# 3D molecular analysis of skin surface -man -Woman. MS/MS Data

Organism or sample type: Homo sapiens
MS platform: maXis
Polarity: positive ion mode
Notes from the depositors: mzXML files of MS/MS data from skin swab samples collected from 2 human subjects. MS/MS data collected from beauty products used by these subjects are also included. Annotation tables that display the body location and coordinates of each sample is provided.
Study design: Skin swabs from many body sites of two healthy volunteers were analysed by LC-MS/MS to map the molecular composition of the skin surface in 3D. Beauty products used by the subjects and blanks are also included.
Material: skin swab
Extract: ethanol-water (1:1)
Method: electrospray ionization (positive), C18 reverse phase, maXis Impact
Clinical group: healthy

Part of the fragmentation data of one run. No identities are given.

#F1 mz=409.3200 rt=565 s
(135.853,326)
(226.955,630)
(270.955,696)
(337.404,783)
(338.000,130)
(341.161,652)
(343.135,1000)
(343.205,522)
(353.382,783)
(403.455,674)
(406.118,283)
(406.736,608)
(406.901,500)
(407.001,413)
(407.359,761)

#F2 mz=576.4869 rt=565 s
(164.919,402)
(213.165,225)
(226.955,201)
(231.865,144)
(259.043,268)
(269.251,215)
(270.985,268)
(362.946,201)
(365.141,215)
(385.916,153)
(445.234,158)
(460.878,144)
(477.236,191)
(485.823,230)
(504.101,191)
(507.557,211)
(511.083,134)
(524.826,206)
(530.729,158)
(540.359,187)
(542.893,148)
(543.385,167)
(558.723,163)
(573.406,397)
(574.456,191)
(574.470,172)
(574.524,191)
(574.733,187)
(576.495,1000)

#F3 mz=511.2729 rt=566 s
(142.939,1000)
(143.044,104)
(143.936,360)
(144.935,221)
(189.988,180)
(197.121,230)
(226.948,113)
(229.088,180)
(243.932,167)
(263.123,131)
(306.897,203)
(310.920,158)
(332.820,180)
(339.347,207)
(370.296,185)
(411.288,189)
(411.318,162)
(415.213,180)
(427.201,81)
(430.904,189)
(455.276,117)
(465.371,216)
(481.812,144)
(493.391,306)
(496.390,171)
(508.305,207)
(508.345,203)
(508.399,117)
(509.261,216)
(509.419,104)

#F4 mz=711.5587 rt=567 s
(120.086,92)
(164.920,196)
(195.075,92)
(216.994,101)
(226.955,118)
(232.907,112)
(239.033,92)
(300.899,104)
(306.203,143)
(320.895,165)
(337.129,112)
(343.172,132)
(362.926,101)
(393.234,101)
(446.919,95)
(459.371,132)
(550.310,101)
(573.378,92)
(577.500,92)
(586.930,123)
(645.490,104)
(647.216,118)
(660.770,106)
(692.411,98)
(707.539,126)
(708.466,92)
(708.508,104)
(708.561,101)
(708.601,216)
(709.006,115)
(709.566,151)
(709.865,129)
(711.566,1000)

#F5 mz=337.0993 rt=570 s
(77.015,554)
(123.035,536)
(163.149,857)
(184.174,714)
(195.096,733)
(197.018,482)
(210.954,768)
(212.199,643)
(225.246,286)
(268.266,1000)
(290.973,1000)
(293.784,696)
(297.062,572)
(298.026,733)
(303.296,429)
(328.940,840)
(335.170,625)
(335.184,929)

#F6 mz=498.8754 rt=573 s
(113.113,163)
(117.097,199)
(158.968,287)
(184.896,183)
(219.925,135)
(226.954,697)
(294.920,155)
(301.096,203)
(321.878,199)
(349.982,163)
(362.925,1000)
(363.939,151)
(364.933,147)
(365.126,112)
(411.124,80)
(413.080,124)
(430.793,179)
(430.912,339)
(432.265,155)
(432.973,223)
(436.417,163)
(438.078,120)
(445.050,68)
(455.341,104)
(456.837,120)
(457.344,143)
(467.393,120)
(475.409,68)
(495.851,147)
(496.294,183)
(496.414,211)
(496.569,139)
(497.168,84)
(497.279,100)

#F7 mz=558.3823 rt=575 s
(134.063,170)
(142.939,170)
(209.087,142)
(216.938,154)
(226.953,158)
(261.151,190)
(275.151,142)
(326.219,154)
(339.072,190)
(354.891,142)
(376.314,154)
(459.217,134)
(468.842,154)
(488.880,134)
(496.226,150)
(501.328,138)
(509.962,206)
(521.719,154)
(524.856,194)
(526.376,215)
(527.317,158)
(531.493,142)
(533.022,182)
(555.429,150)
(555.462,166)
(555.879,138)
(556.387,308)
(558.387,1000)

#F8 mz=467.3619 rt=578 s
(139.150,816)
(226.953,898)
(245.735,122)
(255.057,918)
(292.366,836)
(330.358,877)
(352.263,1000)
(354.025,714)
(365.284,877)
(403.231,673)
(411.453,898)
(430.374,510)
(447.920,673)
(463.188,429)
(463.462,306)
(464.212,347)
(465.149,571)

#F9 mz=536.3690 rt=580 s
(254.269,118)
(301.219,90)
(425.151,100)
(457.202,131)
(469.898,78)
(475.203,106)
(477.362,131)
(489.109,97)
(492.252,97)
(498.903,109)
(510.834,143)
(515.311,109)
(530.109,87)
(533.896,140)
(534.328,171)
(534.374,162)
(534.549,125)
(534.867,296)
(536.376,1000)

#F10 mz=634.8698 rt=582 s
(78.997,184)
(111.930,122)
(159.968,147)
(226.955,1000)
(227.966,131)
(253.226,147)
(258.252,237)
(258.866,151)
(292.925,200)
(294.939,343)
(306.894,151)
(309.280,135)
(362.081,151)
(362.925,723)
(363.913,147)
(364.941,135)
(430.338,163)
(430.919,375)
(443.346,127)
(498.885,131)
(498.926,143)
(526.021,131)
(566.856,188)
(566.901,200)
(609.100,163)
(617.153,131)
(630.700,118)
(631.453,155)
(631.495,131)
(631.950,139)
(632.401,127)
(632.446,298)
(632.646,184)
(633.107,139)

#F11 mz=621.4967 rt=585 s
(162.189,96)
(162.937,121)
(197.222,90)
(211.086,141)
(226.954,158)
(241.210,124)
(247.132,110)
(263.137,96)
(284.309,132)
(297.270,90)
(301.122,101)
(310.292,101)
(311.290,101)
(335.199,152)
(427.930,186)
(429.311,107)
(472.902,90)
(488.841,99)
(488.894,110)
(579.404,90)
(584.301,82)
(590.519,115)
(606.004,132)
(618.495,93)
(618.766,130)
(618.924,124)
(619.350,127)
(619.385,85)
(619.440,85)
(619.545,87)
(619.647,87)
(621.506,1000)

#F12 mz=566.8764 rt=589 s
(90.979,154)
(124.035,154)
(157.938,197)
(158.962,123)
(165.086,105)
(226.948,888)
(226.990,154)
(227.951,77)
(227.972,161)
(247.883,84)
(255.903,165)
(261.032,144)
(269.257,95)
(275.697,88)
(292.924,105)
(294.937,484)
(296.324,102)
(315.184,137)
(337.114,84)
(360.141,189)
(362.926,1000)
(363.916,158)
(364.931,109)
(365.155,133)
(366.141,137)
(373.224,123)
(430.916,126)
(431.925,116)
(446.898,133)
(497.366,109)
(533.322,133)
(534.536,112)
(535.392,151)
(563.494,203)
(564.496,214)
(564.907,130)

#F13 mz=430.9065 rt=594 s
(90.978,57)
(94.980,70)
(132.088,87)
(154.026,36)
(158.897,59)
(158.966,76)
(163.850,49)
(175.123,62)
(189.098,38)
(226.953,1000)
(227.959,114)
(228.947,51)
(228.989,68)
(229.148,38)
(242.150,38)
(276.308,51)
(291.702,62)
(294.943,114)
(307.263,59)
(309.272,60)
(311.300,165)
(312.300,73)
(320.004,65)
(362.927,171)
(365.140,52)
(367.963,41)
(371.266,70)
(385.196,54)
(386.987,112)
(388.841,43)
(425.003,46)
(428.358,66)
(429.161,52)
(429.325,57)
(430.903,30)

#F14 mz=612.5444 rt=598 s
(158.965,106)
(205.103,166)
(226.942,132)
(252.875,143)
(255.231,177)
(256.241,158)
(266.762,113)
(270.968,109)
(283.265,275)
(294.931,158)
(311.299,143)
(336.914,125)
(355.067,117)
(430.904,121)
(468.886,109)
(484.845,136)
(516.899,125)
(545.832,166)
(577.174,193)
(583.498,132)
(586.993,143)
(588.335,132)
(595.953,189)
(596.843,140)
(602.428,155)
(609.094,170)
(609.331,193)
(609.417,344)
(609.496,155)
(609.920,174)
(610.201,147)
(610.426,155)
(610.487,128)
(610.567,147)
(610.929,162)
(612.543,1000)

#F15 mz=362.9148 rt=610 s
(204.110,1000)
(226.949,975)
(250.933,475)
(323.257,575)
(323.862,400)
(341.276,825)
(360.323,975)

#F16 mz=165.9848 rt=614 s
(116.979,180)
(125.986,1000)
(126.994,185)
(131.967,145)
(143.999,340)
(148.958,135)
(151.953,165)
(162.012,220)
(163.009,210)
